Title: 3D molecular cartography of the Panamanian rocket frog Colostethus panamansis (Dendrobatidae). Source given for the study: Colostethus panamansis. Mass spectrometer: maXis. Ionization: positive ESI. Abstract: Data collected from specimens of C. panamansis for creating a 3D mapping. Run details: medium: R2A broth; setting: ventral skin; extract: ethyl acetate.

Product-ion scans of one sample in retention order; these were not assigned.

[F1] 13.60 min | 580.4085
107.080 24
109.073 22
164.998 25
196.119 24
210.125 24
230.984 25
234.011 25
297.286 24
303.077 26
315.195 22
327.337 23
333.200 23
379.141 23
380.235 100
451.251 22
537.548 23
578.289 32
578.645 49

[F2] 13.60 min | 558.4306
114.052 23
132.063 44
152.075 11
156.070 13
191.173 19
193.090 12
209.185 29
281.053 12
281.135 11
311.246 12
317.050 11
322.237 53
323.243 25
340.246 100
341.251 21
358.263 40
403.210 12
463.324 12

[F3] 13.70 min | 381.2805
97.096 8
111.947 8
127.095 8
161.114 7
171.124 8
178.087 11
206.117 8
225.164 10
234.110 13
236.129 11
265.161 7
279.171 25
280.173 12
291.171 42
292.173 13
336.229 51
337.231 12
381.284 100

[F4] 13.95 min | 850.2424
125.056 8
223.063 23
224.062 9
239.090 9
281.048 14
285.006 29
286.006 10
299.060 22
341.019 15
355.071 100
356.070 34
359.027 32
371.102 25
373.077 13
415.032 9
429.082 21
430.087 16
445.120 10

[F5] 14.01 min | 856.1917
223.072 29
241.097 31
285.003 54
298.087 30
299.062 67
300.057 38
301.058 57
355.068 97
356.064 100
357.063 60
358.071 62
359.024 57
360.034 44
371.120 33
373.096 67
375.077 32
446.114 32
631.531 36

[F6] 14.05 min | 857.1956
132.990 4
216.919 5
218.923 4
226.949 8
285.011 5
299.060 9
355.072 5
356.061 6
357.069 12
358.073 8
361.023 9
371.110 5
373.095 6
385.212 5
586.936 5
651.039 6
855.203 100
857.206 71

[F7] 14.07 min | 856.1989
199.010 13
216.927 11
224.073 12
226.949 30
268.962 10
269.000 10
299.060 12
300.054 10
303.019 13
355.074 16
356.073 17
357.071 14
359.024 10
360.030 11
361.022 10
372.108 16
431.079 16
856.205 100

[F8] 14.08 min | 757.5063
118.098 8
158.964 6
166.928 6
175.042 6
186.121 6
216.917 9
226.947 15
233.176 8
234.183 10
255.155 6
302.711 6
349.207 7
367.027 6
368.962 6
420.897 7
623.339 6
629.511 21
757.516 100

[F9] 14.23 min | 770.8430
158.964 12
226.951 100
294.937 7
362.926 21
430.914 14

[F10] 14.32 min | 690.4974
109.100 16
127.144 6
135.117 11
163.149 5
219.008 6
226.949 6
239.235 9
251.034 7
280.262 16
293.264 6
311.255 8
314.283 9
549.488 100
549.559 6
550.491 39
550.549 5
551.504 20
647.383 6

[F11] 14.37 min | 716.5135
109.103 10
120.967 6
121.012 4
141.125 5
163.178 5
219.141 6
237.222 12
265.250 12
337.106 5
339.278 6
341.220 5
508.172 5
551.495 5
575.500 100
576.508 32
577.515 21
578.536 7
593.255 5

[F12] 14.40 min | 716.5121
109.102 19
149.028 7
151.151 10
183.112 7
306.850 7
311.267 6
321.293 6
329.184 9
339.290 13
341.199 14
376.088 6
454.301 7
575.503 100
576.509 44
577.526 13
578.522 7
579.526 6
697.136 7

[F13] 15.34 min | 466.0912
110.071 9
136.060 12
150.084 9
164.003 10
178.072 66
184.002 9
190.075 43
208.087 20
236.076 23
254.090 100
255.090 31
261.069 13
294.993 9
316.994 15
319.915 9
336.939 10
395.469 11
415.796 9

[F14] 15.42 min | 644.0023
136.932 68
153.060 86
189.122 70
325.121 76
368.014 62
368.055 93
381.459 66
420.882 65
422.268 82
435.960 64
469.216 74
472.680 61
490.354 62
557.604 78
559.261 63
565.497 62
602.020 100
622.028 74

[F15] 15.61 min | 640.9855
110.076 24
156.031 21
317.999 22
368.165 22
377.709 22
399.475 27
478.485 20
481.477 26
484.166 26
497.286 20
497.469 23
510.588 22
562.558 23
574.970 24
595.185 20
602.019 100
614.784 24
617.745 22

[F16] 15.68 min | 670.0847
133.062 7
136.061 9
143.077 10
145.093 7
152.056 100
153.058 14
198.060 7
285.047 7
355.109 7
402.818 7
413.650 7
525.444 8
539.968 7
540.006 8
600.244 7
622.030 28
623.011 7
643.640 7

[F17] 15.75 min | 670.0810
152.057 100
153.062 16
176.996 9
195.006 6
296.111 7
375.192 8
384.218 7
387.086 7
469.150 6
527.133 6
541.012 9
570.060 12
608.031 6
622.029 36
623.022 10
624.102 6
635.786 7
660.685 7

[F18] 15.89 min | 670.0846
97.028 10
129.100 8
152.056 100
152.087 14
153.059 13
290.028 6
337.389 7
349.709 6
357.187 7
414.053 6
419.308 6
421.060 7
501.162 6
540.020 8
558.761 9
559.964 6
622.024 35
623.032 7

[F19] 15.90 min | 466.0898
98.983 11
113.038 8
136.063 10
178.071 63
190.070 41
191.074 13
192.014 8
208.082 60
211.120 10
229.132 8
236.074 19
252.137 8
254.087 100
254.124 7
255.089 9
255.136 7
337.064 8
399.816 7

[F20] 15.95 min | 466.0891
112.047 5
116.076 5
152.053 6
178.072 50
179.059 4
190.073 46
191.044 5
194.054 5
208.081 38
236.078 20
237.074 8
242.074 5
254.088 100
255.093 7
257.991 4
269.934 5
331.195 4
445.972 4

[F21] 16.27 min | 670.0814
97.028 4
112.050 7
135.030 10
152.056 100
153.051 4
156.076 4
213.008 4
333.059 4
339.701 3
499.765 6
541.010 4
547.001 4
557.249 4
558.048 4
600.935 4
622.027 30
623.047 6
624.179 3

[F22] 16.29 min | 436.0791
97.032 8
131.072 5
136.059 15
147.114 5
152.028 5
152.055 9
178.073 100
179.073 18
224.077 91
225.089 6
249.048 5
252.933 5
259.814 5
294.037 4
295.148 5
308.869 5
313.155 4
413.127 5

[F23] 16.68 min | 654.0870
98.062 8
112.052 22
115.084 7
136.060 100
137.066 11
152.059 12
186.046 6
227.060 6
248.109 7
250.108 6
309.034 6
330.062 8
331.058 8
348.068 16
351.009 7
427.016 7
500.149 6
622.026 26

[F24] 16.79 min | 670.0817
97.028 3
112.052 6
135.030 5
152.057 100
153.050 13
226.078 4
524.066 4
558.061 3
558.750 3
622.033 41
623.025 6

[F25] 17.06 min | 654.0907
112.047 7
136.060 100
137.059 11
148.046 8
152.060 14
164.929 7
176.990 10
209.069 7
216.988 6
316.989 6
326.076 6
389.010 7
408.919 6
428.030 9
605.735 7
622.032 34
623.008 6
654.094 8

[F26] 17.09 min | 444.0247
97.031 14
135.030 12
136.055 7
142.934 8
152.056 100
153.055 9
202.946 5
212.040 5
241.036 6
257.013 7
259.009 7
277.850 7
287.058 7
304.801 6
318.244 6
320.956 6
341.862 5
397.199 7

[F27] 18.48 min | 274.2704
102.092 18
120.088 18
127.041 14
137.029 15
150.092 14
161.057 13
170.082 20
172.013 19
183.030 13
184.074 14
204.925 14
212.234 14
213.241 13
222.126 15
230.136 18
230.253 37
256.262 100
257.272 21

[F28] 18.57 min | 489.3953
98.060 8
114.058 6
131.122 8
142.936 8
153.033 7
169.077 6
177.057 6
180.069 6
231.018 5
291.069 6
369.258 6
369.851 5
397.739 6
440.171 6
444.349 100
444.534 6
445.348 39
446.343 33

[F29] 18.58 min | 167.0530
116.002 15
120.082 37
120.972 19
121.108 19
124.088 17
133.014 42
134.011 16
149.034 17
149.073 18
150.038 17
151.024 58
152.024 14
167.055 100

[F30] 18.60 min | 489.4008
98.984 7
108.038 8
109.064 7
123.119 7
124.141 7
159.089 7
220.036 7
227.020 8
258.923 7
265.149 8
276.077 6
276.946 8
313.162 6
427.192 7
444.352 100
445.343 14
446.351 22
472.076 7

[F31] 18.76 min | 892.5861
109.093 6
109.109 6
148.059 6
188.090 12
210.049 6
235.096 6
268.067 9
281.125 7
286.065 10
408.830 6
427.069 6
589.520 100
590.524 67
591.521 10
647.220 6
660.148 6
783.293 6
879.939 6

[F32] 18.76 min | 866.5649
95.089 6
150.128 6
177.162 6
206.099 7
236.076 6
245.046 6
304.083 18
388.072 6
439.101 6
563.501 100
563.749 6
564.512 31
565.504 16
622.031 12
688.389 7
782.534 16
783.532 8
784.460 6

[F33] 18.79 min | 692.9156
102.057 7
212.162 15
231.041 6
237.217 11
254.087 16
311.175 9
311.287 6
313.183 18
426.254 8
539.337 7
549.491 100
550.434 8
550.492 31
551.494 9
551.527 8
552.517 6
622.045 11
652.360 8

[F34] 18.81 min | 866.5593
165.028 4
188.096 12
212.968 4
220.031 8
233.230 5
240.915 4
279.115 4
282.132 4
477.168 4
542.279 4
563.505 100
564.510 40
565.513 5
674.061 4
721.924 4
725.858 5
783.572 4
812.557 5

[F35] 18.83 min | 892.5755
121.100 4
135.118 4
164.922 5
188.093 7
213.123 4
233.222 5
265.260 6
333.184 4
400.162 4
441.108 4
589.517 100
590.523 39
591.517 11
593.372 4
717.996 4
730.893 4
808.560 4
857.584 7

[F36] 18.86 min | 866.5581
95.085 4
109.098 5
135.116 4
173.096 4
188.092 8
220.032 13
233.233 5
239.240 6
251.233 6
268.061 4
304.078 4
325.278 5
563.500 100
564.505 33
565.473 6
565.514 7
567.494 6
782.550 6

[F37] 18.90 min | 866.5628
188.091 5
220.032 7
239.236 3
268.057 3
286.069 5
304.081 11
563.503 100
564.504 28
565.511 9
866.576 3

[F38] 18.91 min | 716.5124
99.116 5
109.101 7
121.106 6
123.116 6
135.114 8
164.152 5
237.189 4
247.235 6
265.255 12
280.271 4
294.275 4
316.154 4
575.502 100
576.505 30
577.511 14
578.522 6
601.321 4
714.897 4

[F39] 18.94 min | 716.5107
95.085 7
121.104 8
135.121 11
150.131 5
212.166 11
219.214 8
247.245 6
263.163 5
265.251 12
280.264 6
308.288 6
311.259 10
337.170 6
339.286 10
341.200 6
575.500 100
576.502 51
577.505 22

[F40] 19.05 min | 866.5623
188.091 12
220.035 12
304.075 4
563.502 100
564.509 43
565.503 10

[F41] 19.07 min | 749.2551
121.070 6
175.094 8
184.070 15
215.137 7
253.103 8
297.209 7
305.062 7
329.210 7
339.291 8
369.236 7
384.246 7
604.527 7
605.548 51
606.549 21
607.566 8
659.262 20
660.292 7
749.264 100

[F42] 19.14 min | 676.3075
115.072 20
123.117 11
125.065 9
173.080 53
174.086 8
238.062 10
287.145 48
288.150 15
295.146 11
298.062 9
333.177 8
355.145 9
376.175 9
458.185 9
536.460 8
537.486 100
538.484 20
673.256 8

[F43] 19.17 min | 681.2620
95.086 5
123.117 5
187.085 5
228.134 4
287.152 5
295.186 4
314.275 5
319.224 4
351.216 4
353.147 5
537.493 30
538.495 24
539.496 6
543.267 5
591.283 13
635.270 11
635.326 5
681.271 100

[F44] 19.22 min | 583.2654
112.117 23
115.068 26
118.089 21
126.076 25
136.060 42
195.120 23
230.083 23
253.147 30
265.118 24
274.038 28
309.212 22
309.302 25
321.139 21
380.032 21
423.193 34
537.260 24
558.020 100
581.354 24

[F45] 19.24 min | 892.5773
149.135 4
163.144 3
188.091 8
206.108 4
220.035 12
250.050 4
265.108 4
265.250 6
268.057 3
286.063 4
304.073 6
326.058 4
589.517 100
590.520 41
591.527 14
808.551 5
810.546 3
892.578 3

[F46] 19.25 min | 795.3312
95.088 7
109.102 7
125.064 6
152.057 7
158.083 6
173.078 7
203.049 6
288.155 5
325.069 6
330.144 6
563.501 6
662.097 6
705.344 7
706.345 6
749.337 11
750.912 6
765.084 6
795.342 100

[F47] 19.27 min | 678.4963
95.078 6
109.099 7
123.114 6
151.144 7
157.047 7
169.085 7
174.964 6
209.137 7
270.248 6
271.117 8
313.272 18
325.189 8
335.207 9
393.239 8
535.470 14
537.491 100
538.488 40
659.085 6

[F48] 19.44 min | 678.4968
97.102 6
109.101 10
137.127 8
173.073 6
226.194 8
239.230 6
268.263 8
287.147 13
307.154 6
319.226 6
323.153 6
335.215 7
453.225 5
537.485 100
538.494 32
549.117 6
591.290 6
607.383 7

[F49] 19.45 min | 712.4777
109.100 7
120.965 9
135.115 7
145.996 5
164.004 10
237.218 6
280.260 4
308.302 4
315.171 4
337.234 5
433.237 6
549.493 14
567.508 4
571.468 10
572.480 6
575.502 100
669.456 10
712.484 5

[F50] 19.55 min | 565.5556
121.102 7
132.987 13
197.075 12
224.096 9
250.137 9
278.879 8
281.296 12
282.278 100
283.283 19
284.301 12
299.308 12
309.322 32
310.312 69
311.308 24
327.334 16
359.154 8
401.287 7
563.358 8

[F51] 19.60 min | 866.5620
152.069 3
188.092 12
220.035 4
239.239 5
268.058 7
286.067 4
563.501 100
564.507 45
565.508 7
782.538 4

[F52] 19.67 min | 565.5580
112.071 5
113.899 7
138.055 6
183.103 9
268.166 6
281.295 18
282.278 100
283.276 13
299.306 16
307.170 6
309.330 20
310.308 76
311.312 15
327.337 28
420.817 5
443.300 6
521.224 6
522.267 7

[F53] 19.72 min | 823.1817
103.073 10
104.087 8
115.076 11
125.060 9
170.086 8
184.990 8
247.203 9
330.223 10
392.135 7
459.184 9
481.227 8
549.494 18
554.012 100
555.006 22
642.054 10
686.116 8
821.382 10
821.445 14

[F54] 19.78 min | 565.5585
95.078 7
136.934 5
229.053 5
281.293 16
282.279 100
283.285 17
284.290 6
299.305 25
309.331 16
310.308 78
311.312 19
327.338 19
391.200 5
460.207 5
477.201 5
517.245 5
562.325 5
565.550 7

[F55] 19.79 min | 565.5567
125.136 6
143.051 7
150.100 6
211.132 9
243.064 6
271.110 9
281.292 17
282.282 100
283.278 10
293.284 6
299.301 12
300.319 7
309.325 24
310.309 83
311.313 29
327.325 10
472.052 5
519.276 7

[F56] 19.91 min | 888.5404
164.008 14
188.091 11
206.019 13
212.071 7
220.039 12
279.264 8
290.038 26
308.054 15
325.796 7
326.062 67
327.061 11
367.167 7
386.971 7
413.199 7
589.520 100
683.468 7
808.541 17
888.546 38

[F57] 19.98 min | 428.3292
111.080 51
119.085 49
126.096 52
137.094 57
140.087 64
145.084 57
149.126 61
153.051 56
155.949 68
159.118 57
189.021 47
189.159 47
270.172 49
293.123 49
298.165 51
319.298 100
371.166 87
426.343 47

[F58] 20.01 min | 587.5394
123.041 7
130.098 7
212.112 6
232.035 6
244.072 7
266.108 7
295.154 6
302.105 6
305.233 14
330.953 6
368.203 7
383.149 7
511.472 7
527.343 6
558.010 10
585.262 6
585.445 6
587.547 100

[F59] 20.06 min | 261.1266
123.078 8
137.102 8
154.081 12
159.008 8
168.065 5
178.134 7
181.075 8
184.098 7
186.046 7
194.083 6
215.110 7
218.100 5
231.103 7
245.069 6
261.129 100

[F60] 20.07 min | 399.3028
98.982 6
119.062 7
125.063 7
160.085 5
175.112 5
200.025 5
211.030 7
224.079 6
246.079 6
268.042 5
288.143 6
291.173 5
336.226 18
337.229 8
346.336 5
352.228 7
397.297 13
399.309 100

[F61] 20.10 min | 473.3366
138.059 6
194.077 6
217.022 6
217.928 9
218.917 9
229.063 8
245.075 6
267.083 6
287.991 6
289.168 7
335.190 7
336.176 6
366.854 5
404.978 6
409.295 11
417.347 8
471.331 58
473.342 100

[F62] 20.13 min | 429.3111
132.984 18
158.964 95
184.013 16
211.098 16
226.948 17
233.115 26
235.138 17
270.167 23
273.176 20
279.171 18
321.054 19
327.228 20
334.048 15
337.198 15
344.222 18
359.251 16
387.180 21
427.297 100

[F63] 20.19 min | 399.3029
105.067 53
134.999 80
184.036 42
191.027 42
204.064 45
207.175 41
222.040 44
234.111 53
236.126 54
243.071 58
291.169 100
315.179 41
336.230 63
344.136 38
353.220 75
355.213 45
397.216 38
397.314 37

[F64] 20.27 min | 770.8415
158.964 18
226.951 100
294.940 6
362.924 27
430.909 12

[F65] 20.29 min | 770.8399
158.963 17
226.952 100
227.954 4
294.936 4
362.924 28
430.915 17

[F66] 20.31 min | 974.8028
158.963 11
200.950 4
226.950 100
227.957 4
228.956 3
294.937 15
362.925 76
363.932 7
377.238 4
430.911 77
431.916 7
498.900 26
566.889 33
634.876 6
702.867 4
770.851 3

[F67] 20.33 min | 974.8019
158.963 15
200.947 4
226.950 100
227.953 3
228.955 3
294.938 15
362.925 64
363.929 6
377.242 5
430.914 71
498.897 24
499.908 5
566.888 28
634.867 11
635.876 3
702.859 7
770.850 4

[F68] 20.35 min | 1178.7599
226.951 100
228.952 9
242.925 11
294.941 10
362.919 51
430.914 87
498.899 92
556.860 8
566.881 61
634.881 42
635.874 8
636.889 14
702.864 56
703.870 11
770.854 72
838.831 21
906.806 13
974.805 13

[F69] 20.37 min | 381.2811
149.064 9
166.087 10
178.085 7
206.115 8
225.153 7
234.115 40
263.139 9
279.172 30
291.170 50
292.171 12
306.220 7
308.183 7
322.220 13
336.228 57
337.229 10
338.236 6
379.185 6
381.284 100

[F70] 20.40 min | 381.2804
98.060 7
126.089 7
172.987 7
175.035 7
178.088 13
180.102 21
182.116 8
208.141 6
225.157 20
234.110 33
236.120 9
279.160 9
291.173 47
292.165 7
322.215 10
336.227 44
337.231 12
381.285 100

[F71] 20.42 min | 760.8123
106.952 6
158.965 19
185.990 8
203.115 6
216.925 54
218.919 11
226.951 100
294.935 15
317.148 6
336.938 7
352.895 39
354.897 10
362.924 28
420.883 26
430.906 15
490.868 6
699.841 10
757.495 12

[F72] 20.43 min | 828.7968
131.007 7
158.963 20
172.040 6
187.149 6
216.924 25
218.921 10
226.951 100
284.910 7
352.900 26
354.899 14
362.928 27
420.882 21
422.875 8
430.910 9
488.868 10
556.848 10
760.490 10
826.423 6

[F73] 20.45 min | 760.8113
158.962 17
200.959 7
216.923 52
218.916 6
226.951 100
242.929 5
251.028 6
284.925 5
294.956 5
336.936 12
352.896 18
354.905 7
362.925 15
420.886 14
430.931 5
451.261 6
479.229 6
488.890 5

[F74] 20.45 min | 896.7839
158.964 15
188.089 18
216.922 24
226.952 100
294.939 12
326.061 17
352.898 50
362.918 21
420.892 25
422.884 19
430.922 16
488.889 14
541.747 11
556.877 13
589.513 21
590.530 46
593.539 15
761.491 14
